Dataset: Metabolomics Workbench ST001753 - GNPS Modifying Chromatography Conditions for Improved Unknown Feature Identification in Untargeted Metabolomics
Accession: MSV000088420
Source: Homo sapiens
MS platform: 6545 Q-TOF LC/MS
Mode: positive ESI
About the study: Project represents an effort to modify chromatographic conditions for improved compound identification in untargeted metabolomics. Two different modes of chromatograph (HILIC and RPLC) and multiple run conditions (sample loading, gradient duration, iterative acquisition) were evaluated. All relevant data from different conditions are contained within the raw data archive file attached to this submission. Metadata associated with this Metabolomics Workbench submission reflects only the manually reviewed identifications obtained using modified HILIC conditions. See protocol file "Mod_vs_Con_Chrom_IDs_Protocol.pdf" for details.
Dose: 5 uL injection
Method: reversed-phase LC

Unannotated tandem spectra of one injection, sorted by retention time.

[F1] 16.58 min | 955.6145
46.064   2; 553.558   6; 602.503   3; 666.503   4; 758.570   3; 770.501   4; 772.795   3; 787.798   3;
835.669   10; 847.604   4; 872.635   2; 891.513   8; 894.080   5; 901.105   9; 909.607   100; 910.618   27;
938.394   5; 955.603   7

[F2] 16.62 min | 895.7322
180.147   3; 191.100   1; 226.953   2; 317.242   2; 542.273   1; 577.514   2; 605.518   1; 613.466   2;
614.461   2; 640.819   2; 730.647   3; 737.805   2; 740.561   1; 750.796   1; 767.670   1; 795.746   1;
827.647   1; 827.679   2; 827.711   2; 828.056   2; 828.550   3; 835.666   3; 836.671   1; 836.799   1;
837.571   4; 837.652   4; 849.554   1; 850.667   1; 852.568   1; 853.142   4; 863.527   1; 863.593   1;
863.648   1; 873.590   1; 873.637   1; 895.734   100

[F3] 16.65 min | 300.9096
45.023   8; 51.938   2; 113.963   4; 121.882   3; 122.061   4; 126.949   6; 134.899   3; 139.071   5;
145.060   4; 164.873   100; 166.886   4; 168.866   6; 176.875   5; 177.906   2; 180.866   9; 180.902   12;
182.861   6; 192.873   4; 194.882   42; 196.900   13; 197.865   3; 197.894   3; 210.875   7; 224.894   18;
226.909   32; 227.908   5; 237.156   2; 241.883   3; 242.899   2; 257.194   6; 268.893   3; 282.276   4

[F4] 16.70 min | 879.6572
90.978   2; 93.070   2; 183.061   3; 226.951   4; 278.281   2; 306.894   3; 339.288   3; 415.200   3;
417.298   8; 575.507   4; 603.526   7; 662.427   3; 714.800   2; 737.222   4; 752.532   2; 752.588   3;
776.568   3; 811.663   100; 812.666   22; 835.512   3; 835.668   7; 856.799   6; 872.345   3; 879.653   21

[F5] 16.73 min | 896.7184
46.066   100; 121.048   23; 121.100   14; 226.945   14; 251.225   11; 278.954   10; 331.297   24; 369.350   22;
556.849   19; 590.236   17; 603.535   18; 612.481   16; 615.485   14; 627.361   11; 636.849   18; 640.487   13;
649.283   18; 714.681   28; 735.411   22; 744.654   11; 760.479   17; 760.840   21; 760.892   13; 765.589   18;
824.611   21; 828.560   9; 829.542   40; 829.684   13; 835.663   18; 837.560   15; 849.574   16; 850.599   19;
851.561   15; 855.609   22; 880.069   17; 890.714   11

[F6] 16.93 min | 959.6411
46.066   7; 149.133   4; 384.212   2; 430.917   4; 467.338   4; 551.884   2; 763.830   2; 764.591   5;
775.154   2; 807.562   4; 823.665   100; 824.669   17; 825.551   3; 880.790   2; 886.600   3; 891.617   4;
891.655   6; 891.824   3; 892.669   2; 899.662   3; 927.592   2; 944.749   4; 959.646   4

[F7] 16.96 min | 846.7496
45.044   10; 46.065   100; 47.068   5; 184.071   3; 197.102   3; 226.947   4; 488.923   2; 494.820   2;
548.483   4; 576.241   4; 586.345   3; 618.821   3; 701.088   7; 778.519   4; 778.549   2; 779.650   5;
787.568   2; 843.528   4; 846.746   10

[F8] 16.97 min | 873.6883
55.053   3; 74.095   4; 87.044   2; 95.085   5; 144.982   4; 148.078   2; 227.282   1; 227.953   5;
283.023   1; 327.286   4; 440.272   2; 521.458   1; 546.467   1; 602.527   1; 613.467   3; 615.495   2;
619.460   1; 650.861   1; 669.178   1; 737.729   3; 746.491   1; 749.156   3; 764.596   2; 804.555   1;
805.550   11; 806.561   11; 807.169   2; 809.039   1; 809.971   2; 810.009   2; 813.553   1; 814.587   5;
814.674   1; 839.621   1; 842.012   5; 873.688   100

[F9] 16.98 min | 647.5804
47.067   53; 73.067   80; 83.084   41; 95.084   31; 97.100   35; 149.129   22; 155.140   27; 163.147   15;
166.165   21; 171.115   16; 177.121   26; 191.179   30; 205.156   31; 230.242   54; 250.245   28; 262.250   54;
275.273   29; 277.213   42; 279.229   100; 280.894   28; 333.277   29; 339.009   38; 345.266   64; 359.290   17;
361.306   16; 363.273   18; 365.312   23; 369.361   16; 385.303   27; 463.429   41; 554.730   18; 565.670   17;
605.527   17; 612.601   68; 615.791   21; 630.610   38

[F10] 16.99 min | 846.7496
46.066   100; 47.069   10; 95.084   3; 501.398   3; 528.783   2; 549.408   3; 562.440   3; 640.597   3;
710.791   3; 755.734   2; 779.530   5; 811.575   4; 846.753   6

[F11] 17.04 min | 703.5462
43.017   5; 93.993   11; 184.073   69; 200.949   6; 216.921   5; 216.946   2; 226.947   25; 294.935   13;
362.928   21; 363.783   7; 370.350   10; 430.909   11; 451.349   10; 461.673   10; 498.901   20; 498.951   2;
566.677   15; 599.842   2; 607.384   1; 632.714   4; 647.735   8; 703.554   100

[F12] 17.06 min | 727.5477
64.975   2; 65.090   2; 90.975   8; 161.133   4; 191.067   5; 301.210   2; 339.285   1; 341.301   1;
359.220   3; 370.357   2; 404.906   3; 428.372   2; 523.860   2; 591.845   2; 595.705   1; 613.812   1;
627.829   1; 659.604   4; 659.849   1; 663.916   1; 674.426   3; 677.849   2; 696.013   5; 727.557   100

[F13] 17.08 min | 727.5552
90.975   8; 104.106   11; 341.209   7; 359.213   9; 381.897   2; 424.857   1; 455.863   8; 530.871   3;
544.506   5; 561.202   2; 623.492   2; 641.746   1; 649.673   7; 659.817   2; 673.399   5; 677.713   3;
687.070   4; 718.386   4; 722.958   2; 727.557   100

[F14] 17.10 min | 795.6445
172.204   4; 184.071   9; 185.079   3; 226.948   8; 280.874   2; 362.936   3; 380.676   1; 493.375   2;
513.344   4; 519.437   5; 523.868   5; 539.396   2; 540.234   3; 545.440   2; 567.416   2; 591.815   4;
597.484   2; 659.584   1; 721.079   3; 728.513   2; 736.560   1; 777.628   6; 780.547   2; 795.644   100

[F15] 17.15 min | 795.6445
184.070   8; 200.945   4; 226.954   8; 227.008   1; 409.207   2; 424.901   1; 455.787   3; 495.230   13;
495.325   1; 495.445   6; 522.987   6; 531.811   14; 541.387   2; 575.503   4; 591.843   7; 595.472   4;
612.388   4; 627.633   3; 644.014   2; 646.732   8; 659.620   1; 659.754   7; 659.793   1; 668.502   1;
726.846   1; 727.462   2; 728.448   1; 736.722   1; 738.081   1; 761.567   4; 767.486   1; 774.554   3;
795.647   100

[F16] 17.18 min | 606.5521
57.068   4; 86.103   7; 90.975   15; 109.097   8; 181.157   9; 186.080   14; 229.003   5; 266.274   9;
268.272   2; 424.847   3; 437.734   3; 438.155   1; 439.004   4; 471.838   17; 476.932   4; 478.841   8;
492.814   1; 500.784   10; 509.403   4; 510.795   2; 512.755   6; 538.863   1; 551.005   25; 551.063   3;
551.115   1; 560.832   3; 575.270   7; 588.602   11; 606.549   100

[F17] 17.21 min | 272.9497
51.941   14; 52.939   8; 67.935   7; 88.075   5; 96.937   3; 98.974   4; 100.076   12; 112.969   6;
113.941   8; 120.883   7; 134.898   6; 137.885   8; 148.876   4; 150.892   7; 152.869   7; 155.070   7;
163.869   3; 164.872   100; 164.908   10; 164.989   4; 165.872   20; 166.889   3; 166.926   9; 168.869   21;
168.979   3; 178.888   6; 180.905   24; 184.865   8; 195.888   5; 196.937   3; 197.871   5; 210.913   19;
211.910   3; 217.194   3; 240.891   5; 256.112   3

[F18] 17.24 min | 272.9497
40.960   4; 51.939   4; 67.935   4; 84.937   8; 85.944   3; 90.977   7; 98.953   3; 121.889   5;
134.898   16; 135.892   3; 148.879   7; 150.892   5; 152.870   6; 164.873   100; 164.906   12; 165.871   8;
166.886   4; 166.924   25; 168.867   13; 178.887   6; 180.864   6; 180.906   10; 184.866   5; 194.884   6;
195.888   5; 210.880   4; 210.914   35; 212.927   2; 255.130   5

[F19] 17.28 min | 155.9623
51.939   100; 52.948   31; 53.038   5; 53.967   4; 66.949   11; 67.935   43; 67.959   25; 70.940   34;
72.043   9; 83.930   9; 84.083   3; 94.943   15; 96.052   7; 96.937   23; 110.962   27; 111.044   3;
113.937   9

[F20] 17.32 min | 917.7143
95.084   8; 226.967   12; 261.223   2; 335.140   2; 341.305   7; 362.921   4; 527.342   2; 573.475   2;
599.467   5; 601.523   2; 602.512   2; 604.528   2; 619.365   3; 634.865   3; 635.210   4; 653.456   3;
666.596   2; 681.762   8; 755.823   3; 781.544   8; 782.564   2; 782.817   6; 783.599   2; 790.597   7;
815.500   8; 849.345   5; 849.603   3; 849.678   51; 850.675   14; 851.461   2; 855.770   3; 882.697   2;
882.762   5; 890.582   2; 905.660   2; 917.716   100

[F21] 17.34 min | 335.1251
81.069   100; 81.099   7; 89.057   9; 91.052   31; 132.879   54; 246.805   76; 289.176   29; 297.274   27;
303.153   39; 303.199   57; 303.265   53

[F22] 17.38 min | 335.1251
62.981   31; 90.976   8; 145.007   58; 174.112   15; 181.101   27; 208.918   38; 215.789   11; 219.171   34;
256.868   10; 289.992   17; 303.138   29; 335.123   100

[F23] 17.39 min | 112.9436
41.040   27; 57.935   58; 67.936   23; 70.940   13; 71.928   100; 72.938   9; 84.937   24; 84.959   11

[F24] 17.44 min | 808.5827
128.102   4; 146.980   8; 158.966   7; 184.072   18; 197.079   2; 233.168   1; 251.909   1; 404.912   1;
416.875   1; 421.089   2; 508.973   3; 528.380   3; 554.845   1; 561.795   1; 603.255   4; 604.338   1;
604.859   2; 605.841   3; 625.512   7; 626.578   1; 640.368   3; 650.436   2; 668.613   2; 670.511   1;
672.051   3; 673.561   1; 675.849   1; 703.453   3; 749.433   2; 749.500   9; 750.501   3; 750.569   2;
759.622   3; 766.466   4; 785.584   2; 808.581   100

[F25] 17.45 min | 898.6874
83.085   4; 90.976   3; 99.079   6; 105.068   10; 226.950   6; 232.207   4; 232.230   1; 371.157   6;
374.876   1; 490.876   4; 601.477   4; 603.535   1; 615.499   11; 616.499   12; 626.839   2; 627.455   5;
642.460   2; 647.487   3; 684.616   1; 686.645   2; 693.822   2; 694.799   2; 694.931   2; 715.608   4;
716.800   2; 729.039   4; 762.813   3; 776.528   4; 779.653   1; 830.560   13; 830.693   5; 831.545   3;
837.675   2; 863.708   3; 866.702   2; 898.685   100

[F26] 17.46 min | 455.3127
64.978   25; 88.974   1; 90.976   10; 172.857   1; 184.074   7; 195.093   13; 197.991   18; 198.050   1;
217.812   3; 218.811   20; 218.870   1; 274.796   14; 293.834   17; 293.888   1; 315.162   4; 318.785   14;
318.847   2; 319.793   34; 320.799   27; 334.898   2; 336.784   5; 337.830   7; 347.837   2; 363.783   7;
364.793   26; 365.789   4; 367.793   7; 380.771   3; 381.103   4; 389.280   1; 409.784   19; 410.793   4;
424.073   11; 455.313   100

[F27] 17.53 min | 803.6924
71.071   2; 140.069   6; 184.073   100; 185.078   11; 200.950   6; 226.945   2; 340.291   3; 430.903   2;
443.187   2; 621.484   4; 632.861   2; 740.652   2; 743.490   5; 745.483   2; 780.522   4; 786.485   2;
803.690   46

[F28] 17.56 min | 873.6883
72.079   3; 90.976   3; 146.985   6; 259.205   7; 433.919   4; 442.871   3; 478.829   4; 523.864   5;
557.832   8; 578.529   4; 591.499   2; 600.500   2; 617.526   3; 619.461   5; 623.513   5; 669.662   2;
670.768   2; 743.666   2; 751.938   6; 784.205   2; 794.866   3; 804.552   2; 805.460   3; 805.550   14;
805.682   2; 806.509   6; 806.568   10; 815.591   2; 816.964   2; 837.675   4; 838.682   15; 840.693   4;
851.575   4; 856.679   3; 857.641   5; 873.689   100

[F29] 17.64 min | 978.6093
226.950   16; 344.017   7; 751.546   3; 774.617   4; 779.596   6; 837.685   3; 838.681   6; 842.682   5;
865.716   7; 896.662   3; 907.661   2; 910.780   7; 911.260   5; 913.357   3; 932.109   2; 932.605   100;
933.605   43; 933.711   6; 940.955   5; 944.149   4; 955.515   2; 963.132   2; 978.606   53

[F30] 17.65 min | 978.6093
226.953   9; 272.983   3; 394.234   2; 552.841   3; 672.374   3; 694.384   6; 698.415   3; 774.354   3;
778.609   3; 810.593   2; 837.684   4; 838.687   7; 928.794   5; 932.604   100; 933.605   24; 963.922   3;
969.047   3; 978.604   38
